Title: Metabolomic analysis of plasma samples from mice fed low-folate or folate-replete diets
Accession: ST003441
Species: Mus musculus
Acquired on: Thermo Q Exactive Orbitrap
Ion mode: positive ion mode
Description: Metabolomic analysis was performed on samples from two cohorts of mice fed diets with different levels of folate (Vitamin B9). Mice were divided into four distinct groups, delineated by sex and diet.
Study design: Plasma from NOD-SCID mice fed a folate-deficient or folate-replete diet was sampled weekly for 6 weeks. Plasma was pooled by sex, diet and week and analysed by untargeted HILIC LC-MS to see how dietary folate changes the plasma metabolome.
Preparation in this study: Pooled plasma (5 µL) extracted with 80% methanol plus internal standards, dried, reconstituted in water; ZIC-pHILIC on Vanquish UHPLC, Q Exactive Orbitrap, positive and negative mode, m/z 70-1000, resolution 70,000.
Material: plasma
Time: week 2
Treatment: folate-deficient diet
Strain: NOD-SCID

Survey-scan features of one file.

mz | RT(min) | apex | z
128.954 | 17.35 | 2.4e6 | -
135.102 | 17.59 | 4.5e7 | -
234.077 | 17.59 | 6.8e6 | -
89.060 | 17.59 | 6.0e6 | -
117.091 | 17.59 | 3.2e6 | -
73.065 | 17.77 | 4.8e6 | -
128.992 | 17.83 | 1.6e6 | -
128.948 | 17.85 | 2.9e6 | -
89.060 | 17.87 | 5.8e6 | -
341.885 | 17.87 | 1.8e6 | -
276.914 | 17.87 | 1.4e6 | -
413.860 | 17.87 | 1.4e6 | -
168.946 | 17.88 | 3.1e7 | 1
208.939 | 17.88 | 6.8e6 | -
358.892 | 17.88 | 4.6e6 | -
252.928 | 17.88 | 4.5e6 | 1
486.864 | 17.88 | 4.4e6 | 1
530.829 | 17.88 | 4.3e6 | 1
570.846 | 17.88 | 3.5e6 | 1
676.809 | 17.88 | 2.6e6 | 1
398.885 | 17.88 | 1.7e6 | -
519.839 | 17.88 | 1.5e6 | -
782.773 | 17.88 | 1.4e6 | -
128.953 | 17.90 | 4.1e8 | 1
157.084 | 17.90 | 2.4e7 | 1
508.847 | 17.90 | 5.6e6 | 1
296.918 | 17.90 | 4.5e6 | 1
354.895 | 17.90 | 2.6e6 | -
171.099 | 17.90 | 2.1e6 | 1
435.855 | 17.90 | 1.7e6 | -
738.810 | 17.90 | 1.7e6 | -
212.936 | 17.90 | 1.4e6 | -
760.791 | 17.90 | 1.3e6 | -
716.828 | 17.90 | 1.3e6 | 1
234.918 | 17.92 | 9.7e7 | 1
274.910 | 17.92 | 9.6e7 | 1
340.882 | 17.92 | 5.0e7 | -
380.874 | 17.92 | 3.2e7 | 1
446.846 | 17.92 | 2.3e7 | 1
486.838 | 17.92 | 1.4e7 | 1
424.864 | 17.92 | 9.5e6 | 1
402.882 | 17.92 | 9.1e6 | -
318.900 | 17.92 | 8.8e6 | 1
213.146 | 17.92 | 5.8e6 | -
592.803 | 17.92 | 5.2e6 | -
179.065 | 17.92 | 4.2e6 | 1
636.792 | 17.92 | 3.4e6 | 1
654.828 | 17.92 | 3.1e6 | -
420.867 | 17.92 | 2.9e6 | -
698.791 | 17.92 | 2.3e6 | -
698.765 | 17.92 | 1.8e6 | 1
632.846 | 17.92 | 1.8e6 | -
541.820 | 17.92 | 1.6e6 | 1
499.828 | 17.92 | 1.6e6 | -
581.837 | 17.92 | 1.6e6 | -
548.865 | 17.92 | 1.5e6 | -
605.792 | 17.92 | 1.4e6 | -
822.792 | 17.92 | 1.4e6 | -
552.811 | 17.94 | 1.2e7 | 1
314.902 | 17.94 | 6.7e6 | 1
658.774 | 17.94 | 5.9e6 | 1
592.829 | 17.94 | 4.1e6 | 1
614.809 | 17.94 | 3.4e6 | 1
212.033 | 17.94 | 3.1e6 | -
464.882 | 17.94 | 2.9e6 | -
764.737 | 17.94 | 2.0e6 | -
720.774 | 17.94 | 2.0e6 | 1
466.841 | 17.94 | 1.7e6 | -
128.957 | 17.96 | 2.2e6 | -
128.991 | 17.98 | 1.5e6 | -
128.960 | 18.02 | 2.1e6 | -
89.060 | 18.04 | 5.7e6 | 1
73.065 | 18.13 | 4.3e6 | -
258.936 | 18.19 | 1.8e6 | -
324.908 | 18.19 | 1.3e6 | -
144.927 | 18.21 | 1.0e7 | -
135.102 | 18.23 | 4.9e7 | -
89.060 | 18.23 | 6.6e6 | -
112.980 | 18.25 | 2.4e6 | -
250.892 | 18.25 | 1.6e6 | -
290.884 | 18.25 | 1.4e6 | -
144.927 | 18.29 | 1.4e7 | 1
176.875 | 18.33 | 2.9e6 | -
78.956 | 18.33 | 1.5e6 | -
160.901 | 18.37 | 1.2e7 | 1
136.105 | 18.41 | 2.7e6 | -
94.930 | 18.43 | 3.3e6 | -
176.875 | 18.45 | 6.3e6 | 1
250.051 | 18.47 | 1.1e7 | 1
243.981 | 18.47 | 1.7e6 | 1
135.102 | 18.53 | 4.4e7 | -
73.065 | 18.53 | 5.0e6 | 1
117.091 | 18.53 | 3.4e6 | -
152.128 | 18.53 | 1.4e6 | -
144.928 | 18.73 | 3.1e6 | -
128.954 | 18.99 | 2.7e6 | -
117.091 | 19.01 | 3.0e6 | -
136.105 | 19.58 | 2.6e6 | -
128.954 | 19.72 | 2.2e6 | -
136.105 | 19.80 | 3.0e6 | -
89.060 | 19.82 | 5.9e6 | -
171.113 | 19.84 | 1.4e6 | -
213.098 | 19.90 | 3.5e6 | 1
214.091 | 19.90 | 2.1e6 | -
149.023 | 19.94 | 1.5e6 | -
136.105 | 19.96 | 3.1e6 | -
117.091 | 19.96 | 2.9e6 | -
212.095 | 19.98 | 4.5e7 | -
